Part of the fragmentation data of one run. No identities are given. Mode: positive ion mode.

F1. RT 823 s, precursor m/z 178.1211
{"peakList": [[119.0499, 19.2], [120.0500, 10.1], [135.0886, 9.6], [137.0699, 11.1], [138.0887, 11.1], [148.0896, 8.7], [151.1060, 11.5], [155.9334, 9.6], [160.0951, 18.3], [178.1202, 100.0]]}

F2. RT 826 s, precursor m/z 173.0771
{"peakList": [[90.9748, 4.8], [130.0416, 5.0], [130.0599, 11.6], [173.0770, 100.0]]}

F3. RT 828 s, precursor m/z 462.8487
{"peakList": [[82.9401, 10.1], [90.9758, 21.7], [122.9867, 5.8], [158.9630, 27.1], [170.9609, 5.6], [184.8933, 5.8], [226.9507, 100.0], [228.9530, 5.6], [266.8608, 6.0], [420.7236, 5.4]]}

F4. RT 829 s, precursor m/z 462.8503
{"peakList": [[90.9760, 56.0], [140.9043, 13.2], [158.9616, 62.5], [165.9240, 11.5], [216.9642, 13.7], [226.9503, 100.0], [256.9617, 13.2], [267.0620, 12.3], [298.8613, 13.7], [460.1926, 14.1]]}

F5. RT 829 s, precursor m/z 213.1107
{"peakList": [[99.1165, 8.3], [131.0574, 5.3], [213.1140, 100.0]]}

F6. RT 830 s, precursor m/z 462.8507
{"peakList": [[80.9454, 13.4], [90.9760, 30.5], [135.0010, 12.4], [158.9648, 16.4], [190.9027, 8.2], [198.9908, 6.9], [226.9502, 100.0], [303.2140, 6.7], [324.9489, 9.7], [326.8669, 7.2]]}

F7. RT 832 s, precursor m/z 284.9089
{"peakList": [[80.9473, 51.9], [90.9767, 19.9], [162.2133, 13.4], [170.9665, 13.9], [191.0709, 16.7], [203.8700, 17.6], [210.8900, 21.8], [216.9227, 100.0], [218.9103, 26.9], [281.8961, 15.3]]}

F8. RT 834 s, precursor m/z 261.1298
{"peakList": [[140.9083, 8.5], [158.9684, 5.6], [203.1434, 7.7], [220.1044, 5.9], [222.8645, 6.7], [228.8937, 5.3], [251.9108, 5.6], [261.1301, 100.0]]}

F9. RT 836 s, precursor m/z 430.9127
{"peakList": [[80.9480, 17.0], [90.9743, 11.5], [158.9632, 20.6], [184.8869, 9.8], [190.9619, 6.6], [226.9509, 100.0], [232.0804, 6.2], [294.9420, 8.1], [362.9226, 15.1], [428.2000, 7.2]]}

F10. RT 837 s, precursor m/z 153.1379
{"peakList": [[96.0790, 2.9], [100.1061, 4.0], [125.0704, 3.2], [126.0635, 4.6], [153.1360, 100.0]]}

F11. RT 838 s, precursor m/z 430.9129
{"peakList": [[90.9752, 21.5], [132.9869, 5.7], [158.9613, 35.2], [216.9223, 9.9], [226.9498, 100.0], [292.9549, 6.1], [294.9430, 10.4], [344.8830, 5.4], [362.9319, 7.9], [429.2331, 7.4]]}

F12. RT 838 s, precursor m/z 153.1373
{"peakList": [[135.0562, 6.2], [135.0872, 4.4], [153.1369, 100.0]]}

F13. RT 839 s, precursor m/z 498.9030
{"peakList": [[80.9451, 12.9], [90.9762, 34.6], [135.0031, 17.9], [158.9657, 20.7], [216.9238, 17.0], [226.9504, 100.0], [264.8517, 10.3], [271.9787, 10.1], [362.9203, 19.3], [453.9023, 9.5]]}

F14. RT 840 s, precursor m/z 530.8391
{"peakList": [[90.9751, 38.5], [158.9625, 47.6], [221.0000, 10.4], [226.9524, 100.0], [237.1247, 10.4], [252.8771, 10.4], [255.0114, 11.3], [267.0590, 13.3], [294.9383, 24.9], [304.2655, 10.4]]}

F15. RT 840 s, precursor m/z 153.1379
{"peakList": [[126.0651, 1.8], [153.1379, 100.0]]}

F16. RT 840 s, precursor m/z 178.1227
{"peakList": [[95.0481, 8.5], [110.0951, 7.3], [123.0921, 5.4], [150.1048, 7.3], [161.1097, 7.6], [162.8602, 3.9], [163.1098, 5.7], [178.1199, 100.0]]}

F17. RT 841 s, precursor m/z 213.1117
{"peakList": [[130.0823, 13.4], [133.9358, 4.6], [187.9331, 4.6], [199.0685, 6.0], [213.1104, 100.0]]}

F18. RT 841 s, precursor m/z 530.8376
{"peakList": [[90.9772, 13.8], [132.9839, 8.1], [158.9624, 29.4], [184.8865, 6.1], [189.0441, 5.7], [226.9515, 100.0], [269.9371, 7.5], [296.8661, 10.9], [362.9250, 15.2], [445.0358, 6.8]]}

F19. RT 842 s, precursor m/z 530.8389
{"peakList": [[80.9454, 12.9], [82.9438, 17.4], [90.9755, 17.7], [107.9665, 7.8], [158.9621, 19.2], [162.0558, 8.4], [226.9512, 100.0], [270.9818, 8.4], [289.0706, 7.8], [470.8719, 7.8]]}

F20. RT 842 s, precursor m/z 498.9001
{"peakList": [[90.9760, 23.0], [158.9627, 51.8], [162.9984, 26.5], [170.0379, 14.3], [200.9526, 14.8], [216.9190, 17.0], [226.9520, 100.0], [294.9335, 17.8], [322.8857, 15.2], [362.9283, 37.0]]}

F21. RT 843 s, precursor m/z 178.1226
{"peakList": [[107.9667, 8.3], [119.0465, 11.9], [120.0821, 7.5], [124.0889, 10.3], [133.0730, 8.3], [135.0665, 8.3], [135.9320, 12.3], [136.0856, 9.1], [153.9310, 6.7], [178.1207, 100.0]]}

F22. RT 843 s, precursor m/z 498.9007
{"peakList": [[90.9763, 18.2], [158.9630, 54.3], [162.9985, 8.9], [206.8882, 9.3], [216.9243, 12.3], [226.9497, 100.0], [264.8467, 8.9], [362.9360, 18.4], [385.0073, 6.8], [430.9136, 15.0]]}

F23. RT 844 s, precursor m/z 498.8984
{"peakList": [[90.9767, 14.0], [158.9374, 12.5], [158.9585, 19.3], [162.9922, 7.6], [184.8842, 11.5], [226.9521, 100.0], [259.8737, 10.4], [294.9362, 10.9], [362.9282, 26.2], [430.9099, 10.9]]}

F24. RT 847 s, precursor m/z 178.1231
{"peakList": [[91.0537, 12.6], [119.0475, 23.4], [122.0702, 4.9], [125.0820, 6.3], [137.1033, 8.0], [138.0912, 9.1], [178.1200, 100.0]]}

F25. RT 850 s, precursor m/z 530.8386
{"peakList": [[90.9755, 22.8], [158.9539, 23.7], [159.9747, 9.9], [192.9044, 9.6], [218.9258, 9.6], [226.9513, 100.0], [235.9218, 9.9], [362.9349, 16.7], [399.8784, 9.3], [483.9259, 9.9]]}

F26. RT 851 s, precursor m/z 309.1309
{"peakList": [[90.9751, 9.6], [138.9029, 10.7], [174.0117, 16.5], [181.9431, 8.1], [184.8855, 15.4], [190.0195, 9.9], [221.0278, 14.7], [235.9110, 16.9], [249.0014, 10.3], [309.1322, 100.0]]}

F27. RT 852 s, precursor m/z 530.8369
{"peakList": [[90.9760, 25.2], [158.9651, 20.5], [204.9889, 13.8], [206.9692, 11.7], [216.9184, 13.4], [226.9527, 100.0], [249.8100, 14.8], [394.2129, 11.1], [396.9299, 13.8], [522.2811, 13.1]]}

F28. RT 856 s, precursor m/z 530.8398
{"peakList": [[90.9757, 20.3], [135.0000, 11.9], [158.9660, 29.9], [162.9973, 14.5], [218.9263, 15.1], [226.9517, 100.0], [266.8492, 9.0], [270.9424, 9.3], [270.9725, 15.1], [362.9244, 9.9]]}

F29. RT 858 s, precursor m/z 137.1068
{"peakList": [[102.9447, 7.5], [122.0825, 7.9], [137.1051, 100.0]]}

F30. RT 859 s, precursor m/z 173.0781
{"peakList": [[90.9577, 6.4], [90.9752, 9.2], [130.0660, 9.5], [173.0773, 100.0]]}

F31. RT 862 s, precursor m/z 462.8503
{"peakList": [[90.9763, 52.4], [140.0697, 11.7], [158.9630, 61.4], [206.8910, 8.1], [226.8723, 10.5], [226.9513, 100.0], [235.0706, 8.4], [256.9078, 8.1], [267.0584, 9.3], [363.1737, 9.3]]}

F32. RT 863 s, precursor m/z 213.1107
{"peakList": [[129.1103, 5.1], [130.0891, 4.1], [197.0955, 4.7], [213.1103, 100.0]]}

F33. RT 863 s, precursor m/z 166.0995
{"peakList": [[80.9449, 7.2], [124.0861, 22.8], [125.0851, 7.2], [147.0943, 17.7], [166.1017, 100.0]]}

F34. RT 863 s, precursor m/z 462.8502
{"peakList": [[90.9743, 21.8], [158.9612, 24.2], [203.0270, 6.8], [218.9245, 6.8], [226.9493, 100.0], [268.9614, 6.8], [294.9349, 9.5], [326.8764, 10.5], [327.9579, 8.8], [461.1800, 7.1]]}

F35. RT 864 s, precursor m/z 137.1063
{"peakList": [[95.0525, 5.8], [96.0811, 10.9], [133.9905, 7.8], [137.1058, 100.0]]}

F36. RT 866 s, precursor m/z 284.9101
{"peakList": [[80.9467, 51.3], [90.9750, 28.4], [162.0899, 17.1], [216.9214, 100.0], [218.9194, 28.4], [233.8741, 11.6], [243.8813, 11.3], [261.8970, 17.5], [263.8960, 10.5], [283.2161, 10.2]]}

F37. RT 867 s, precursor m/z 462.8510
{"peakList": [[90.9749, 43.1], [134.9993, 7.7], [158.9652, 20.0], [173.0716, 7.7], [189.0457, 8.9], [226.9496, 100.0], [227.9622, 8.0], [272.0055, 7.7], [353.9183, 7.4], [402.8153, 7.1]]}

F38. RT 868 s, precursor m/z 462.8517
{"peakList": [[80.9464, 6.7], [90.9756, 41.9], [118.9700, 6.7], [158.9625, 30.6], [226.9501, 100.0], [227.9559, 13.6], [254.1638, 8.0], [255.0576, 7.7], [294.9430, 7.5], [347.8733, 6.9]]}

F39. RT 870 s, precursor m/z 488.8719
{"peakList": [[80.9458, 23.5], [82.9441, 17.8], [90.9748, 33.4], [158.9639, 28.8], [216.9229, 80.1], [218.9164, 31.3], [226.9522, 100.0], [352.9047, 43.8], [354.8943, 30.6], [487.3276, 21.4]]}

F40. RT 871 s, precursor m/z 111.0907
{"peakList": [[83.0564, 6.7], [96.0784, 10.2], [97.0081, 13.4], [111.0901, 100.0]]}

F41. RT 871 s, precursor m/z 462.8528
{"peakList": [[80.9500, 11.1], [90.9742, 32.7], [158.9657, 33.4], [200.9521, 14.2], [226.9195, 8.1], [226.9497, 100.0], [227.9533, 7.9], [270.9758, 8.4], [333.0097, 6.6], [352.8115, 9.8]]}

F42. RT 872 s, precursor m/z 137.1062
{"peakList": [[80.9423, 4.7], [94.9415, 6.2], [133.9791, 7.3], [137.1057, 100.0]]}

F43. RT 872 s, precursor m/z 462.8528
{"peakList": [[90.9763, 35.7], [158.9633, 28.6], [191.9311, 10.1], [226.9527, 100.0], [227.9533, 7.4], [271.0139, 8.3], [282.8802, 6.8], [326.8772, 10.1], [403.6806, 7.7], [419.0251, 6.8]]}

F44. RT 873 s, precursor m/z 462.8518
{"peakList": [[80.9477, 15.9], [90.9771, 14.1], [158.9635, 31.1], [218.9293, 7.8], [226.9497, 100.0], [228.9696, 9.4], [243.9590, 9.1], [270.9813, 13.6], [295.0883, 13.6], [326.9489, 10.7]]}

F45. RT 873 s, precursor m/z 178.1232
{"peakList": [[119.0508, 10.1], [137.9190, 9.1], [138.1043, 14.0], [161.0647, 4.5], [161.1051, 16.4], [178.1253, 100.0]]}

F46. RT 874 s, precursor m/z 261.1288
{"peakList": [[90.9758, 18.2], [107.9607, 4.9], [189.0642, 6.6], [204.0139, 9.5], [218.9677, 5.8], [220.1575, 5.8], [259.1415, 10.1], [259.1672, 9.2], [261.1325, 100.0]]}

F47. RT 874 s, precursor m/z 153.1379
{"peakList": [[107.0441, 3.0], [112.0862, 2.8], [124.0872, 3.4], [126.1451, 2.4], [153.1371, 100.0]]}

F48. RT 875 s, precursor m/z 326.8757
{"peakList": [[90.9757, 60.9], [158.9616, 100.0], [188.8910, 11.6], [190.9054, 13.0], [204.1117, 13.0], [216.9224, 13.0], [219.0018, 10.6], [261.0547, 11.3], [261.8961, 31.9], [262.0719, 13.7]]}

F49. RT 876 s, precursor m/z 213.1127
{"peakList": [[90.9601, 4.0], [96.9221, 9.5], [173.0961, 5.0], [186.1029, 4.2], [211.0946, 6.1], [213.1121, 100.0]]}

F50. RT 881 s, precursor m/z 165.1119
{"peakList": [[107.0487, 7.1], [107.0585, 9.5], [124.0438, 7.1], [124.0902, 25.7], [129.9732, 12.9], [150.0779, 7.5], [165.1109, 100.0]]}

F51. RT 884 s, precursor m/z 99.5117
{"peakList": [[78.9990, 11.9], [84.9451, 2.6], [87.0058, 3.7], [88.0034, 30.0], [96.0072, 3.2], [96.8950, 3.0], [97.0089, 100.0], [97.1062, 6.9], [98.0068, 15.5]]}

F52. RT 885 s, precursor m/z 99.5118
{"peakList": [[78.9996, 4.6], [83.9986, 5.4], [87.0042, 9.7], [88.0037, 35.7], [89.0012, 4.2], [92.9455, 4.8], [96.0061, 2.8], [97.0091, 100.0], [98.0079, 5.8]]}

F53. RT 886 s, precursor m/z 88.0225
{"peakList": [[86.5026, 100.0]]}

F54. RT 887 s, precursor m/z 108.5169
{"peakList": [[87.0036, 100.0], [89.0103, 13.1], [89.9500, 10.3], [95.0120, 12.2], [96.0081, 84.9], [97.0075, 45.8], [98.0132, 100.0], [99.9418, 9.6], [106.0154, 17.3], [107.0154, 40.4]]}

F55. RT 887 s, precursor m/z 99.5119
{"peakList": [[74.9373, 3.0], [77.9981, 4.1], [78.9983, 4.0], [79.9952, 2.4], [87.0033, 21.2], [88.0040, 32.5], [92.9473, 3.4], [96.0087, 23.6], [97.0089, 100.0], [98.0079, 8.7]]}

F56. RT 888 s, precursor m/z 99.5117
{"peakList": [[77.9980, 4.8], [78.9994, 7.1], [87.0035, 57.5], [88.0043, 30.6], [89.0024, 13.6], [90.9459, 4.6], [92.9486, 3.2], [96.0088, 56.4], [97.0086, 100.0], [98.0061, 8.0]]}

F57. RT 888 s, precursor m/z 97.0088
{"peakList": [[76.9988, 17.6], [86.0066, 79.6], [87.0001, 46.5], [88.0008, 20.4], [97.0110, 100.0]]}

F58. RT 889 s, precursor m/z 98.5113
{"peakList": [[77.0015, 3.6], [77.9984, 13.6], [86.0037, 4.2], [87.0039, 100.0], [88.0042, 14.5], [88.1204, 2.6], [90.9426, 7.5], [95.0099, 3.9], [96.0090, 88.1], [97.0087, 41.5]]}

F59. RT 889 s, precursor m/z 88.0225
{"peakList": [[86.0055, 100.0]]}

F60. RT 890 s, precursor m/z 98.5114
{"peakList": [[76.9947, 2.6], [77.9984, 7.0], [86.0043, 3.8], [87.0033, 100.0], [87.0606, 2.9], [88.0039, 13.8], [88.9521, 2.6], [90.9468, 7.0], [96.0091, 90.0], [97.0081, 6.0]]}

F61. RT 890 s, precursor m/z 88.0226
{"peakList": [[74.9388, 40.5], [78.0020, 44.3], [84.9296, 25.3], [86.0065, 100.0]]}

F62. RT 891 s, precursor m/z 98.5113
{"peakList": [[77.9978, 12.1], [78.9983, 2.8], [86.0061, 8.0], [87.0037, 100.0], [88.0036, 3.2], [88.0229, 2.0], [90.9457, 3.0], [95.0107, 4.1], [96.0087, 72.1], [97.0095, 5.4]]}

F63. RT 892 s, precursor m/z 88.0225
{"peakList": [[77.9980, 30.4], [86.0060, 100.0]]}

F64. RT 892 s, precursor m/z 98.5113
{"peakList": [[77.9982, 11.4], [86.0057, 6.7], [87.0038, 85.2], [90.9493, 5.2], [95.0101, 8.2], [96.0087, 100.0], [97.0104, 2.7]]}

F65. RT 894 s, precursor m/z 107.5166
{"peakList": [[76.9984, 33.9], [84.0197, 28.6], [86.0070, 100.0], [93.0187, 56.2], [95.0161, 35.7], [95.0322, 29.5], [96.0074, 25.0], [97.9520, 29.5], [97.9934, 20.5], [105.0263, 25.0]]}

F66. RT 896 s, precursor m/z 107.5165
{"peakList": [[78.9962, 32.2], [79.0214, 21.8], [84.0146, 32.2], [86.0067, 100.0], [93.0206, 34.5], [96.0119, 54.0], [97.9878, 36.8], [104.0144, 28.7]]}

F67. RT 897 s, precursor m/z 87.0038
{"peakList": [[74.9365, 1.1], [77.0022, 1.5], [77.9996, 7.3], [78.9986, 0.8], [82.9941, 1.0], [83.9970, 1.1], [84.9585, 2.6], [87.0038, 100.0]]}

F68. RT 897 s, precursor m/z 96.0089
{"peakList": [[76.9999, 2.7], [78.0006, 11.1], [81.9332, 2.5], [85.0035, 3.4], [86.0064, 59.9], [87.0037, 100.0], [88.0053, 4.7], [90.9464, 9.3], [93.9545, 3.4], [96.0087, 89.1]]}

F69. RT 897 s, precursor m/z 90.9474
{"peakList": [[77.8944, 2.2], [77.9979, 8.2], [87.0040, 100.0], [88.0061, 3.2], [89.0021, 2.1], [90.9474, 16.9]]}

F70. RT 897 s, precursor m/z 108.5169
{"peakList": [[77.9985, 11.1], [86.0060, 11.1], [87.0038, 100.0], [90.9467, 9.4], [95.0107, 5.5], [96.0088, 60.4], [99.9474, 21.7], [100.9460, 2.7], [105.0140, 6.1]]}

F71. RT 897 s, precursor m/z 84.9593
{"peakList": [[79.9421, 12.4], [81.9316, 9.3], [84.9602, 100.0]]}

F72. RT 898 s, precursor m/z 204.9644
{"peakList": [[84.9588, 57.4], [158.9812, 43.1], [159.9667, 47.9], [177.9779, 100.0], [180.9808, 34.9], [184.9598, 41.1], [186.9511, 75.6], [191.9519, 28.2], [198.9929, 72.3], [204.9625, 58.3]]}

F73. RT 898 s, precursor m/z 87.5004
{"peakList": [[76.9992, 70.5], [77.9959, 100.0], [81.9356, 45.4], [81.9591, 45.4]]}

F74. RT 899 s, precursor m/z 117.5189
{"peakList": [[74.9363, 41.3], [76.9326, 33.0], [90.9469, 76.1], [92.9484, 81.7], [95.0121, 34.9], [97.9683, 39.4], [106.0197, 37.6], [113.9622, 100.0], [115.9488, 39.4], [115.9739, 56.0]]}

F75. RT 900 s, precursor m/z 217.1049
{"peakList": [[84.9633, 7.5], [92.8997, 7.3], [134.9557, 10.3], [151.9599, 7.3], [177.9870, 7.8], [194.9590, 14.2], [198.8998, 8.2], [198.9888, 7.8], [205.1752, 7.3], [217.1067, 100.0]]}

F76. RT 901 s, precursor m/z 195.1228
{"peakList": [[116.9594, 31.2], [131.9514, 25.9], [135.0452, 100.0], [155.9738, 35.9], [164.9842, 27.6], [170.9736, 47.6], [172.9746, 47.6], [190.9850, 42.3], [192.9782, 86.4], [195.1217, 57.6]]}

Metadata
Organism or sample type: Mus musculus
Acquired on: Bruker impact HD (Q-TOF)
Preparation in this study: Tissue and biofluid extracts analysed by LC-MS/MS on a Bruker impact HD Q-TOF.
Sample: time: embryonic day 17.5
Title: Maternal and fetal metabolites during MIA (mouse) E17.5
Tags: Microbiome, pregnancy, fetomaternal
